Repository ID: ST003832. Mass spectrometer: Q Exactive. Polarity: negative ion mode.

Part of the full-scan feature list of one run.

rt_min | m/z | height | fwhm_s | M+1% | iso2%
11.46 | 78.959 | 1.4e5 | 4 | - | -
11.46 | 429.088 | 1.3e5 | 12 | - | -
11.46 | 177.041 | 1.2e5 | 15 | - | -
11.46 | 157.087 | 9.7e4 | 58 | - | -
11.46 | 465.090 | 9.2e4 | 28 | - | -
11.46 | 132.071 | 7.6e4 | 6 | - | -
11.46 | 190.036 | 7.2e4 | 12 | - | -
11.46 | 235.046 | 5.2e4 | 18 | - | -
11.46 | 409.032 | 4.7e4 | 13 | - | -
11.48 | 470.060 | 7.0e4 | 12 | - | -
11.49 | 71.014 | 3.2e5 | 19 | - | -
11.49 | 154.975 | 2.3e5 | 12 | - | -
11.49 | 352.042 | 1.5e5 | 38 | - | -
11.49 | 135.048 | 1.3e5 | 7 | - | -
11.49 | 113.036 | 1.2e5 | 122 | - | -
11.49 | 533.088 | 9.9e4 | 12 | - | -
11.49 | 135.015 | 9.5e4 | 15 | - | -
11.49 | 100.041 | 8.3e4 | 10 | - | -
11.49 | 161.046 | 7.6e4 | 92 | - | -
11.49 | 102.020 | 7.5e4 | 16 | - | -
11.49 | 238.979 | 7.4e4 | 3 | - | -
11.49 | 270.026 | 6.9e4 | 10 | - | -
11.49 | 474.976 | 6.0e4 | 6 | - | -
11.51 | 423.078 | 5.1e4 | 7 | - | -
11.51 | 76.970 | 2.4e5 | 230 | - | -
11.51 | 263.976 | 6.6e4 | 3 | - | -
11.51 | 144.067 | 4.8e4 | 6 | - | -
11.54 | 303.084 | 6.4e5 | 13 | 12 | -
11.54 | 362.998 | 3.5e5 | 12 | - | -
11.54 | 285.073 | 2.0e5 | 14 | 13 | -
11.54 | 423.257 | 1.8e5 | 12 | - | -
11.54 | 184.986 | 1.7e5 | 15 | - | -
11.54 | 422.800 | 1.5e5 | 21 | 26 | -
11.54 | 78.959 | 7.1e4 | 6 | - | -
11.54 | 511.106 | 6.7e4 | 12 | - | -
11.54 | 230.987 | 5.9e4 | 8 | - | -
11.54 | 134.996 | 5.2e4 | 7 | - | -
11.54 | 422.260 | 5.0e4 | 4 | - | -
11.55 | 402.012 | 7.8e4 | 18 | - | -
11.56 | 403.009 | 8.5e4 | 13 | - | -
11.56 | 206.936 | 7.5e4 | 12 | - | -
11.56 | 137.025 | 6.8e4 | 216 | - | -
11.56 | 134.046 | 6.0e4 | 9 | - | -
11.56 | 557.082 | 5.4e4 | 18 | - | -
11.58 | 667.027 | 1.7e5 | 23 | 28 | -
11.58 | 336.011 | 1.3e5 | 12 | - | -
11.58 | 206.031 | 9.6e4 | 19 | - | -
11.58 | 326.974 | 8.3e4 | 37 | - | -
11.58 | 112.999 | 7.4e4 | 63 | - | -
11.58 | 306.077 | 6.9e4 | 24 | - | -
11.58 | 337.012 | 5.4e4 | 9 | - | -
11.58 | 272.041 | 5.1e4 | 11 | - | -
11.58 | 96.009 | 5.1e4 | 14 | - | -
11.58 | 207.092 | 4.9e4 | 11 | - | -
11.61 | 157.012 | 3.3e5 | 51 | - | -
11.61 | 135.037 | 2.2e5 | 17 | - | -
11.61 | 135.040 | 1.0e5 | 10 | - | -
11.61 | 130.088 | 6.8e4 | 23 | - | -
11.61 | 101.004 | 6.3e4 | 8 | - | -
11.61 | 438.995 | 5.9e4 | 22 | - | -
11.63 | 334.011 | 2.7e5 | 12 | - | -
11.63 | 423.248 | 1.1e5 | 12 | - | -
11.63 | 365.035 | 1.9e5 | 22 | 20 | -
11.63 | 293.050 | 1.8e5 | 21 | 14 | -
11.63 | 115.077 | 9.0e4 | 18 | - | -
11.63 | 87.045 | 6.8e4 | 77 | - | -
11.63 | 445.005 | 6.0e4 | 24 | - | -
11.63 | 244.971 | 5.3e4 | 12 | - | -
11.63 | 682.999 | 5.2e4 | 24 | - | -
11.63 | 102.028 | 5.0e4 | 5 | - | -
11.66 | 689.009 | 8.3e4 | 15 | - | -
11.66 | 134.048 | 7.2e4 | 69 | - | -
11.66 | 149.046 | 6.8e4 | 71 | - | -
11.66 | 242.031 | 6.6e4 | 11 | - | -
11.66 | 101.061 | 6.5e4 | 6 | - | -
11.66 | 263.022 | 5.5e4 | 12 | - | -
11.66 | 288.036 | 5.3e4 | 4 | - | -
11.69 | 135.073 | 3.6e5 | 11 | - | -
11.69 | 149.009 | 1.1e5 | 17 | - | -
11.69 | 535.085 | 1.0e5 | 6 | 38 | -
11.69 | 365.021 | 8.0e4 | 15 | 17 | -
11.69 | 129.092 | 6.2e4 | 160 | - | -
11.69 | 109.041 | 5.6e4 | 20 | - | -
11.69 | 480.984 | 4.7e4 | 8 | - | -
11.71 | 744.087 | 8.1e4 | 12 | - | -
11.71 | 387.016 | 6.0e4 | 20 | - | -
11.71 | 275.041 | 5.3e4 | 6 | - | -
11.71 | 288.084 | 5.3e4 | 17 | - | -
11.74 | 568.073 | 6.6e4 | 11 | 31 | -
11.74 | 185.082 | 6.2e4 | 27 | - | -
11.74 | 643.120 | 5.6e4 | 13 | 34 | -
11.76 | 143.108 | 1.6e5 | 431 | - | -
11.76 | 336.058 | 8.1e4 | 17 | - | -
11.76 | 138.020 | 7.1e4 | 239 | - | -
11.79 | 338.067 | 4.8e5 | 12 | 13 | 6
11.79 | 335.043 | 4.0e5 | 19 | 11 | -
11.79 | 168.982 | 3.0e5 | 11 | - | -
11.79 | 248.974 | 2.7e5 | 32 | - | -
11.79 | 71.014 | 2.3e5 | 17 | - | -
11.79 | 395.029 | 2.1e5 | 18 | - | -
11.79 | 239.004 | 1.2e5 | 19 | - | -
11.79 | 334.047 | 9.3e4 | 19 | - | -
11.79 | 232.010 | 9.1e4 | 16 | - | -
11.79 | 318.047 | 7.0e4 | 24 | - | -
11.79 | 171.067 | 6.3e4 | 26 | - | -
11.79 | 141.019 | 6.2e4 | 18 | - | -
11.79 | 190.036 | 6.0e4 | 188 | - | -
11.79 | 348.058 | 5.6e4 | 20 | - | -
11.79 | 645.043 | 5.3e4 | 5 | - | -
11.79 | 388.967 | 5.2e4 | 11 | - | -
11.79 | 144.031 | 5.1e4 | 82 | - | -
11.81 | 291.088 | 5.4e4 | 15 | - | -
11.81 | 426.070 | 2.2e5 | 47 | - | -
11.81 | 404.029 | 1.2e5 | 35 | - | -
11.81 | 483.044 | 1.1e5 | 10 | 14 | -
11.81 | 146.025 | 6.3e4 | 20 | - | -
11.83 | 439.036 | 7.3e4 | 10 | - | -
11.84 | 424.042 | 5.2e5 | 8 | - | -
11.84 | 81.046 | 7.2e4 | 208 | - | -
11.84 | 135.044 | 5.0e4 | 12 | - | -
11.86 | 393.049 | 1.3e5 | 12 | - | -
11.86 | 440.999 | 1.0e5 | 11 | - | -
11.89 | 267.036 | 5.8e5 | 14 | 11 | -
11.89 | 841.157 | 2.3e5 | 12 | 30 | -
11.89 | 427.055 | 1.5e5 | 8 | 20 | -
11.89 | 819.173 | 7.3e4 | 12 | - | -
11.89 | 392.038 | 6.4e4 | 12 | 34 | -
11.89 | 349.025 | 5.6e4 | 11 | - | -
11.89 | 417.054 | 5.4e4 | 11 | - | -
11.89 | 318.993 | 5.2e4 | 20 | - | -
11.91 | 279.036 | 1.0e5 | 14 | - | -
11.91 | 353.054 | 5.8e4 | 12 | - | -
11.91 | 113.025 | 1.3e5 | 107 | - | -
11.91 | 126.020 | 8.1e4 | 29 | - | -
11.91 | 135.045 | 6.3e4 | 14 | - | -
11.91 | 179.020 | 5.8e4 | 29 | - | -
11.91 | 148.034 | 4.8e4 | 18 | - | -
11.93 | 312.008 | 1.7e5 | 34 | - | -
11.93 | 337.042 | 1.3e5 | 17 | - | -
11.94 | 338.967 | 5.3e5 | 11 | 9 | 5
11.94 | 381.049 | 4.4e5 | 21 | - | -
11.94 | 304.000 | 3.2e5 | 9 | - | -
11.94 | 308.073 | 3.2e5 | 11 | - | -
11.94 | 233.011 | 3.1e5 | 13 | - | -
11.94 | 221.031 | 2.9e5 | 14 | - | -
11.94 | 667.067 | 2.8e5 | 14 | 24 | -
11.94 | 306.016 | 2.5e5 | 12 | - | -
11.94 | 618.159 | 2.2e5 | 13 | - | -
11.94 | 222.944 | 1.6e5 | 10 | - | -
11.94 | 100.988 | 1.4e5 | 20 | - | -
11.94 | 588.077 | 1.4e5 | 15 | - | -
11.94 | 340.983 | 1.2e5 | 5 | - | -
11.94 | 416.944 | 1.2e5 | 12 | - | -
11.94 | 188.020 | 1.0e5 | 21 | - | -
11.94 | 203.020 | 9.6e4 | 24 | - | -
11.94 | 247.007 | 9.3e4 | 9 | - | -
11.94 | 619.152 | 9.2e4 | 14 | - | -
11.94 | 426.023 | 6.8e4 | 24 | - | -
11.94 | 232.015 | 6.7e4 | 15 | - | -
11.94 | 154.015 | 6.4e4 | 185 | - | -
11.94 | 418.960 | 6.0e4 | 9 | - | -
11.94 | 263.022 | 5.0e4 | 14 | - | -
11.94 | 230.987 | 4.7e4 | 17 | - | -
11.96 | 306.067 | 2.0e5 | 13 | 57 | -
11.96 | 322.972 | 1.4e5 | 12 | 7 | -
11.96 | 408.060 | 1.1e5 | 53 | - | -
11.96 | 174.017 | 8.1e4 | 18 | - | -
11.96 | 616.153 | 6.4e4 | 13 | - | -
11.96 | 961.201 | 5.9e4 | 9 | - | -
11.96 | 452.084 | 5.3e4 | 13 | - | -
11.96 | 122.025 | 5.0e4 | 404 | - | -
11.96 | 425.073 | 4.7e4 | 32 | - | -
11.98 | 269.015 | 1.1e5 | 34 | - | -
11.99 | 669.063 | 1.4e5 | 15 | 23 | 25
11.99 | 611.200 | 8.8e4 | 14 | - | -
11.99 | 115.040 | 8.3e4 | 385 | - | -
11.99 | 323.007 | 7.3e4 | 13 | - | -
11.99 | 157.051 | 6.7e4 | 124 | - | -
11.99 | 144.007 | 6.6e4 | 14 | - | -
11.99 | 308.575 | 5.8e4 | 9 | - | -
11.99 | 304.554 | 5.1e4 | 9 | - | -
12.02 | 90.992 | 3.3e5 | 15 | - | -
12.02 | 88.985 | 2.1e5 | 14 | - | -
12.02 | 128.968 | 1.2e5 | 12 | - | -
12.02 | 289.001 | 8.6e4 | 15 | - | -
12.02 | 149.955 | 8.3e4 | 9 | - | -
12.02 | 611.190 | 7.3e4 | 14 | - | -
12.02 | 757.067 | 7.2e4 | 11 | - | -
12.02 | 226.932 | 6.7e4 | 9 | - | -
12.02 | 88.980 | 5.6e4 | 6 | - | -
12.02 | 235.027 | 4.7e4 | 14 | - | -
12.04 | 633.131 | 4.0e5 | 17 | 27 | 12
12.04 | 333.029 | 6.4e4 | 17 | - | -
12.04 | 246.062 | 5.5e4 | 11 | - | -
12.04 | 291.017 | 5.1e4 | 13 | - | -
12.04 | 265.020 | 4.0e5 | 38 | - | -
12.04 | 221.939 | 3.1e5 | 11 | - | -
12.04 | 281.016 | 2.9e5 | 38 | - | -
12.04 | 273.006 | 2.7e5 | 13 | 11 | -
12.04 | 103.004 | 1.9e5 | 12 | - | -
